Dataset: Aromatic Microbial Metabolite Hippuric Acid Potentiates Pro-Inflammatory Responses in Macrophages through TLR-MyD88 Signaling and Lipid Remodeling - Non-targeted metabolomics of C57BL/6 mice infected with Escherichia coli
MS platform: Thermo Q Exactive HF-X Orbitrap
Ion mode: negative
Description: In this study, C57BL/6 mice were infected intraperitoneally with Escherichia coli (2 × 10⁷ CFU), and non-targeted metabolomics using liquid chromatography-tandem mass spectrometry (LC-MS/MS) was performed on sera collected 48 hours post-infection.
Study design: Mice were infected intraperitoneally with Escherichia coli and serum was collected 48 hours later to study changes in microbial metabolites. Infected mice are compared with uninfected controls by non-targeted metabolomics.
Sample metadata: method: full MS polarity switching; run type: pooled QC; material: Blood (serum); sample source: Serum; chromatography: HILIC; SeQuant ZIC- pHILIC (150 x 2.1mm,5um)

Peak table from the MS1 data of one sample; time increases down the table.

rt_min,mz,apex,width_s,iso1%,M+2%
16.49,292.8279,4.7e5,13,-,-
16.49,414.7662,4.2e5,10,-,-
16.49,494.7456,2.3e5,14,-,-
16.51,101.0608,2.2e6,6,-,-
16.51,154.9155,1.8e6,8,-,-
16.51,336.8177,4.8e5,11,-,-
16.51,312.8691,4.2e5,17,-,-
16.51,496.7122,3.0e5,9,-,-
16.53,91.0221,4.1e6,23,-,-
16.53,138.0197,3.1e6,6,-,-
16.53,115.0765,2.2e6,6,-,-
16.53,87.0452,1.7e6,5,-,-
16.53,374.7736,3.5e5,10,-,-
16.53,350.8250,2.7e5,13,-,-
16.53,388.7810,2.3e5,13,-,-
16.55,84.0091,3.1e6,6,4,-
16.55,171.1391,8.2e5,32,-,-
16.55,372.8069,3.7e5,16,-,-
16.55,428.7733,2.8e5,14,-,-
16.55,510.7192,2.4e5,11,-,-
16.57,306.8352,3.2e5,14,-,-
16.62,138.9415,1.0e6,9,-,-
16.62,412.7995,2.6e5,22,-,-
16.62,486.7707,2.3e5,11,-,-
16.62,464.7885,2.1e5,10,-,-
16.64,91.0221,3.9e6,5,-,-
16.64,93.0346,3.5e6,9,-,-
16.64,290.8611,5.8e5,24,-,-
16.64,448.8148,4.3e5,11,-,-
16.64,174.9521,3.6e5,21,-,-
16.64,426.8326,2.5e5,11,-,-
16.66,470.7967,2.8e5,11,-,-
16.66,191.0197,2.5e5,6,-,-
16.68,204.9133,6.8e5,8,-,-
16.70,274.8872,6.2e5,14,-,-
16.72,91.0221,3.9e6,7,-,-
16.72,410.8587,6.6e5,18,-,-
16.72,89.0244,5.8e5,9,-,-
16.72,388.8769,3.1e5,23,-,-
16.74,432.8406,6.8e5,16,-,-
16.76,171.1391,7.3e5,8,-,-
16.76,454.8229,2.6e5,16,-,-
16.76,608.8058,2.5e5,19,-,-
16.76,586.8237,2.5e5,28,-,-
16.77,94.9929,4.1e5,9,-,-
16.79,86.9747,1.7e6,10,-,-
16.79,73.0295,1.1e6,10,-,-
16.79,258.9131,6.1e5,31,-,-
16.81,157.1233,1.9e6,8,-,-
16.81,121.0294,1.8e6,10,-,-
16.81,116.9285,7.2e5,11,-,-
16.81,174.9521,4.8e5,17,-,-
16.83,91.0221,3.9e6,8,-,-
16.83,93.0346,3.6e6,9,-,-
16.83,219.1755,3.2e6,17,-,-
16.83,138.0196,3.0e6,9,-,-
16.83,87.0451,1.7e6,21,-,-
16.83,194.9058,7.5e5,10,-,-
16.85,416.8668,8.2e5,39,-,-
16.85,176.9608,6.8e5,31,-,-
16.85,162.9601,2.8e5,27,-,-
16.85,614.8134,2.4e5,32,-,-
16.87,191.0198,2.5e6,14,-,-
16.87,218.9206,7.6e5,41,-,-
16.87,94.9911,5.0e5,35,-,-
16.87,438.8487,2.6e5,24,-,-
16.89,116.9285,6.9e5,8,-,-
16.89,592.8313,4.7e5,42,-,-
16.89,236.9312,4.2e5,52,-,-
16.91,138.0196,3.1e6,8,-,-
16.91,234.9236,2.0e6,16,-,-
16.91,78.9591,1.1e6,26,-,-
16.93,219.1755,3.2e6,8,-,-
16.93,115.0764,2.2e6,14,-,-
16.93,394.8846,1.4e6,66,-,-
16.95,157.1234,2.0e6,15,-,-
16.95,121.0295,1.8e6,7,-,-
16.95,87.0452,1.6e6,10,-,-
16.95,73.0295,1.1e6,5,-,-
16.96,84.0091,2.8e6,23,-,-
16.96,143.1077,2.4e6,14,-,-
16.98,91.0221,4.0e6,7,-,-
17.00,101.0608,2.2e6,31,-,-
17.00,86.9747,1.8e6,10,-,-
17.02,144.9754,7.7e5,33,-,-
17.06,219.1755,3.2e6,6,-,-
17.06,234.9236,2.4e6,6,1,-
17.08,96.9697,8.2e5,8,-,-
17.12,234.9236,2.3e6,58,1,-
17.12,121.0294,1.8e6,16,-,-
17.13,91.0221,4.0e6,19,-,-
17.13,138.0196,3.2e6,33,-,-
17.13,87.0451,1.7e6,8,-,-
17.13,73.0295,1.1e6,9,-,-
17.15,93.0346,3.7e6,22,-,-
17.15,101.0607,2.2e6,8,-,-
17.15,570.8491,7.6e5,93,5,5
17.19,94.9929,5.5e5,9,-,-
17.21,372.9027,2.4e6,132,-,-
17.21,129.0921,1.0e6,30,-,-
17.21,176.9608,8.4e5,42,-,-
17.21,116.9285,6.9e5,10,-,-
17.21,89.0244,6.2e5,43,-,-
17.25,156.9436,3.0e5,7,-,-
17.27,121.0294,1.8e6,7,-,-
17.29,93.0345,3.6e6,5,-,-
17.29,157.1233,2.1e6,5,-,-
17.29,87.0451,1.6e6,27,-,-
17.29,166.0543,8.0e5,64,-,-
17.31,100.9856,1.1e6,6,-,-
17.32,174.9525,5.1e5,28,-,-
17.34,93.0346,3.7e6,14,-,-
17.34,175.9599,7.8e5,140,-,-
17.36,191.0198,2.6e6,27,6,-
17.36,174.9589,1.4e6,5,-,-
17.36,94.9927,6.7e5,11,-,-
17.36,74.9938,2.7e5,153,-,-
17.38,73.0295,1.2e6,17,-,-
17.38,96.9697,8.2e5,22,-,-
17.40,91.0221,3.9e6,13,-,-
17.40,78.9591,1.2e6,41,-,-
17.40,174.9611,4.9e5,60,-,-
17.42,157.1233,2.2e6,13,-,-
17.42,101.0608,2.1e6,31,-,-
17.42,548.8672,1.3e6,127,-,-
17.44,121.0294,1.9e6,11,-,-
17.44,174.9524,5.6e5,28,-,-
17.46,91.0221,3.9e6,8,-,-
17.48,86.9747,1.9e6,17,-,-
17.55,219.1755,3.7e6,33,-,-
17.55,157.1233,2.2e6,7,-,-
17.57,93.0346,3.7e6,15,-,-
17.57,121.0294,1.9e6,6,-,-
17.61,86.9747,2.2e6,5,-,-
17.63,96.9697,8.9e5,15,-,-
17.63,89.0244,6.2e5,16,-,-
17.68,138.0196,3.1e6,11,-,-
17.68,157.1234,2.2e6,9,-,-
17.68,174.9522,6.2e5,20,-,-
17.70,86.9747,1.8e6,7,-,-
17.72,196.9387,3.7e6,9,-,-
17.72,116.9285,7.3e5,15,-,-
17.74,121.0295,1.9e6,8,-,-
17.74,394.8729,3.4e5,131,-,-
17.76,143.1077,2.6e6,16,-,-
17.76,87.0451,1.6e6,9,-,-
17.76,572.8127,2.1e5,116,-,-
17.78,93.0345,3.8e6,6,-,-
17.78,78.9590,1.1e6,10,-,-
17.78,171.1391,8.8e5,52,-,-
17.84,115.0764,2.1e6,5,-,-
17.84,94.9930,7.9e5,19,-,-
17.85,157.1233,2.2e6,10,-,-
17.85,87.0451,1.5e6,17,-,-
17.85,73.0294,1.1e6,7,-,-
17.85,414.8590,2.8e5,133,-,-
17.87,93.0345,3.6e6,5,-,-
17.87,275.8820,4.1e5,117,-,-
17.89,116.9285,7.7e5,22,-,-
17.89,89.0244,5.3e5,10,-,-
17.93,274.8822,4.0e6,122,-,-
17.93,84.0091,2.8e6,58,-,-
17.93,191.0198,2.5e6,22,-,-
17.93,96.9697,8.9e5,8,-,-
17.95,219.1755,3.9e6,25,-,-
17.95,196.9387,3.1e6,17,-,-
17.95,138.0196,2.9e6,14,-,-
17.95,216.9253,8.3e5,84,-,-
17.97,91.0221,3.7e6,10,-,-
17.97,94.9928,8.9e5,10,-,-
18.04,214.9368,1.0e6,132,-,-
18.06,374.8667,5.0e5,101,-,-
18.08,91.0221,3.8e6,8,-,-
18.08,157.1233,2.2e6,14,-,-
18.08,115.0764,2.1e6,19,-,-
18.08,234.9359,1.3e6,86,-,-
18.08,78.9591,1.1e6,7,-,-
18.08,96.9697,8.5e5,11,-,-
18.10,143.1077,2.5e6,19,-,-
18.10,176.9608,8.5e5,78,-,-
18.10,396.8608,3.0e5,124,-,-
18.12,101.0607,2.0e6,80,-,-
18.12,87.0451,1.6e6,12,-,-
18.12,73.0295,1.1e6,14,-,-
18.14,219.1755,3.9e6,22,-,-
18.14,174.9525,5.9e5,33,-,-
18.16,157.1233,2.2e6,11,-,-
18.16,121.0294,1.9e6,6,-,-
18.16,334.8489,2.2e5,126,-,-
18.18,84.0091,2.8e6,60,-,-
18.18,191.0198,2.4e6,23,-,-
18.18,116.9285,6.7e5,9,-,-
18.21,93.0345,3.6e6,8,-,-
18.21,174.9602,4.5e5,15,-,-
18.27,392.8772,1.7e6,107,-,-
18.27,94.9929,9.8e5,11,-,-
18.27,73.0295,9.6e5,9,-,-
18.27,174.9529,5.8e5,8,-,-
18.29,352.9250,3.9e5,108,-,-
18.31,234.9359,1.4e6,18,-,-
18.31,78.9590,1.2e6,12,-,-
18.31,272.8877,2.2e5,111,-,-
18.33,91.0221,3.5e6,3,-,-
18.35,121.0294,1.9e6,6,-,-
18.35,116.9285,7.0e5,11,-,-
18.39,91.0221,3.5e6,12,-,-
18.39,157.1233,2.1e6,6,-,-
18.40,726.7933,2.6e5,72,-,-
18.40,174.9624,2.1e5,76,-,-
18.42,174.9525,6.0e5,26,-,-
18.44,234.9359,1.4e6,6,-,-
18.44,94.9930,1.0e6,13,-,-
18.44,73.0295,9.4e5,14,-,-
18.44,76.9700,2.5e5,19,-,-
18.46,196.9387,2.6e6,14,-,-
18.48,174.9612,5.5e5,80,-,-
18.52,121.0295,1.9e6,9,-,-
18.52,572.8252,2.7e5,103,-,-
18.57,219.1755,3.8e6,30,-,-
18.57,191.0198,2.2e6,26,-,-
18.57,96.9697,8.2e5,16,-,-
18.57,174.9528,4.9e5,31,-,-
18.59,93.0345,3.6e6,8,-,-
18.59,138.0196,3.0e6,31,-,-
18.59,143.1077,2.3e6,14,-,-
18.59,157.1233,2.2e6,13,-,-
18.59,86.9747,1.9e6,40,2,-
18.59,89.0244,6.2e5,19,-,-
18.59,272.9242,5.4e5,93,-,-
18.59,372.8907,5.2e5,109,16,-
18.63,234.9359,1.6e6,11,-,-
18.65,87.0451,1.5e6,15,-,-
18.65,216.9253,9.7e5,43,-,-
18.67,121.0294,1.9e6,8,-,-
18.67,550.8308,2.7e5,86,-,-
18.71,174.9523,5.9e5,32,-,-
18.73,94.9930,1.2e6,27,-,-
18.75,91.0221,3.4e6,24,-,-
18.75,157.1233,2.2e6,10,-,-
18.75,121.0294,1.8e6,5,-,-
18.76,234.9359,1.5e6,6,-,-
18.76,94.9908,3.8e5,8,-,-
18.78,73.0295,8.3e5,7,-,-
18.80,171.1391,8.4e5,41,-,-
18.80,358.9067,2.8e5,108,-,-
18.82,93.0346,3.6e6,23,-,-
18.82,526.8852,1.7e6,91,5,-
18.82,550.8433,3.8e5,74,-,-
18.82,200.9531,2.4e5,139,-,-
18.84,143.1077,2.1e6,8,-,-
18.84,86.9747,1.9e6,14,-,-
18.84,234.9359,1.6e6,6,-,-
18.84,78.9591,1.2e6,16,-,-
18.84,548.8547,3.1e5,81,-,-
18.86,374.8788,1.5e6,83,-,-
18.86,76.9700,2.3e5,20,-,-
18.88,157.1233,2.1e6,7,-,-
18.93,116.9285,1.1e6,33,-,-
18.95,196.9387,2.3e6,24,-,-
18.95,94.9930,1.2e6,8,-,-
18.95,90.9714,3.5e5,147,-,-
18.95,96.9600,3.4e5,71,-,-
18.95,312.9010,3.1e5,10,-,-
18.97,234.9236,2.7e6,60,-,-
18.97,87.0452,1.3e6,14,-,-
18.97,252.9341,1.0e6,135,-,-
18.97,89.0244,5.5e5,6,-,-
18.97,330.9115,4.6e5,10,8,7
18.97,294.8903,2.1e5,8,-,-
19.01,93.0346,3.0e6,5,-,-
19.03,121.0295,1.6e6,3,-,-
19.03,94.9930,9.7e5,16,-,-
19.05,91.0221,3.0e6,7,-,-
19.07,116.9285,3.1e6,13,-,-
19.07,272.8834,4.8e5,37,-,-
19.07,117.9287,3.2e5,15,-,-
19.09,194.9060,3.9e6,23,-,-
19.09,265.1481,8.5e5,18,12,-
19.09,195.9059,5.6e5,17,10,-
19.11,138.0197,2.7e6,15,-,-
19.11,101.0608,1.7e6,5,-,-
19.11,78.9591,2.7e5,8,-,-
19.11,236.9314,2.1e5,25,-,-
19.13,93.0346,3.6e6,8,-,-
19.13,105.9359,5.5e5,49,-,-
19.13,297.1531,2.2e5,17,-,-
19.15,163.1129,9.2e5,6,-,-
19.15,76.9701,3.7e5,14,-,-
19.18,91.0221,3.2e6,11,-,-
19.18,121.0295,1.8e6,10,-,-
19.18,101.0608,1.7e6,6,-,-
19.18,218.9207,3.4e5,28,-,-
19.18,258.9132,2.7e5,24,-,-
19.18,416.8669,2.2e5,23,-,-
19.20,219.1756,3.6e6,10,-,-
19.20,78.9591,3.4e5,6,-,-
19.22,170.9970,5.6e5,56,-,-
19.22,86.9747,3.7e5,35,-,-
19.24,93.0346,3.7e6,8,-,-
19.26,325.1845,7.4e5,17,-,-
19.26,311.1689,7.4e5,17,-,-
19.26,208.0980,2.1e5,16,-,-
19.28,235.1216,2.2e5,17,17,-
19.30,105.9359,6.5e5,22,-,-
19.32,121.0295,2.1e6,15,-,-
19.34,162.9601,4.7e5,31,-,-
19.34,112.9856,4.6e5,22,-,-
19.34,154.9474,4.0e5,51,-,-
19.34,233.1912,3.7e5,10,-,-
19.34,232.9248,3.2e5,60,-,-
19.34,107.9341,2.9e5,79,-,-
19.36,91.0221,3.5e6,18,-,-
19.36,172.9580,2.5e6,15,-,-
19.36,89.0245,6.4e5,14,-,-
19.37,76.9701,4.6e5,17,-,-
19.37,122.9675,3.6e5,122,-,-
19.37,173.9575,2.2e5,50,-,-
19.41,73.0295,9.8e5,26,-,-
19.41,228.9319,3.1e5,89,-,-
19.43,78.9591,2.0e5,43,-,-
19.45,138.0197,3.1e6,18,-,-
19.45,188.9394,3.0e5,111,-,-
19.47,143.1077,2.5e6,37,-,-
19.47,89.0244,6.4e5,5,-,-
19.47,123.9020,2.6e5,75,-,-
19.53,157.1234,2.6e6,39,-,-
19.53,115.0764,2.2e6,39,-,-
19.53,112.9856,7.0e5,12,-,-
19.53,76.9700,4.8e5,5,-,-
19.55,141.0113,3.7e5,13,8,27
19.57,91.0221,3.7e6,15,-,-
19.57,172.9579,2.1e6,14,-,-
19.57,73.0295,1.1e6,10,-,-
19.59,115.0764,2.3e6,6,-,-
19.60,121.0295,2.3e6,13,-,-
19.60,129.0921,1.2e6,123,-,-
19.60,105.9359,5.6e5,20,-,-
19.60,76.9701,5.6e5,36,-,-
19.62,85.0295,2.9e5,48,-,-
19.64,156.9461,3.9e5,6,-,-
19.66,95.9802,5.1e5,354,-,-
19.66,96.9774,3.4e5,340,-,-
19.68,89.0244,7.1e5,12,-,-
19.70,112.9856,9.3e5,10,-,-
19.74,138.0197,3.3e6,25,-,-
19.74,89.0245,7.3e5,9,-,-
19.76,73.0295,1.1e6,13,-,-
19.78,96.9697,9.1e5,76,-,-
19.78,135.9451,7.1e5,119,-,-
19.78,240.8709,3.0e5,99,-,-
19.78,137.9405,2.4e5,150,-,-
19.78,238.8702,2.2e5,108,-,-
19.85,115.0764,2.5e6,10,-,-
19.85,129.0921,1.2e6,12,-,-
19.85,112.9856,1.2e6,15,3,-
19.87,121.0295,2.2e6,13,-,-
19.89,174.9567,9.1e5,20,-,-
19.95,85.0295,3.5e5,31,-,-
19.99,91.0221,3.7e6,10,-,-
19.99,138.0197,3.3e6,10,-,-
19.99,115.0764,2.4e6,12,-,-
19.99,121.0295,2.3e6,8,-,-
19.99,73.0295,1.1e6,12,-,-
20.01,172.9579,1.8e6,17,-,-
20.01,129.0921,1.2e6,12,-,-
20.05,75.0088,9.9e5,22,-,-
20.05,89.0245,8.4e5,36,-,-
20.10,172.9579,1.4e6,25,-,-
20.14,91.0221,3.5e6,8,-,-
20.14,73.0295,1.1e6,6,-,-
20.18,143.1077,3.0e6,65,-,-
20.20,138.0196,3.2e6,5,-,-
20.24,121.0295,2.4e6,16,-,-
20.24,101.0608,2.2e6,62,-,-
20.24,112.9856,1.4e6,17,-,-
20.24,75.0088,1.2e6,15,2,-
20.28,115.0764,2.5e6,15,-,-
20.28,87.0452,1.8e6,85,-,-
20.28,84.0091,1.6e6,29,-,-
20.28,116.9285,7.5e5,24,-,-
20.28,85.9996,4.0e5,22,-,-
20.30,128.0353,5.0e5,66,-,-
20.34,112.9856,1.5e6,6,-,-
20.36,163.1129,7.7e5,13,-,-
20.39,73.0295,1.2e6,13,-,-
20.41,75.0087,1.2e6,7,-,-
20.43,112.9856,1.6e6,6,-,-
20.47,101.0608,2.3e6,9,-,-
20.47,85.9996,4.9e5,83,-,-
20.49,129.0921,1.3e6,9,-,-
20.53,116.9285,6.5e5,5,-,-
20.57,115.0764,2.5e6,5,-,-
20.59,76.9700,4.4e5,16,-,-
20.61,91.0221,3.8e6,5,-,-
20.61,138.0196,3.4e6,7,-,-
20.61,112.9856,1.7e6,10,-,-
20.61,75.0088,1.3e6,10,-,-
20.61,129.0921,1.3e6,12,-,-
20.62,73.0295,1.2e6,12,-,-
20.64,163.1129,7.8e5,17,-,-
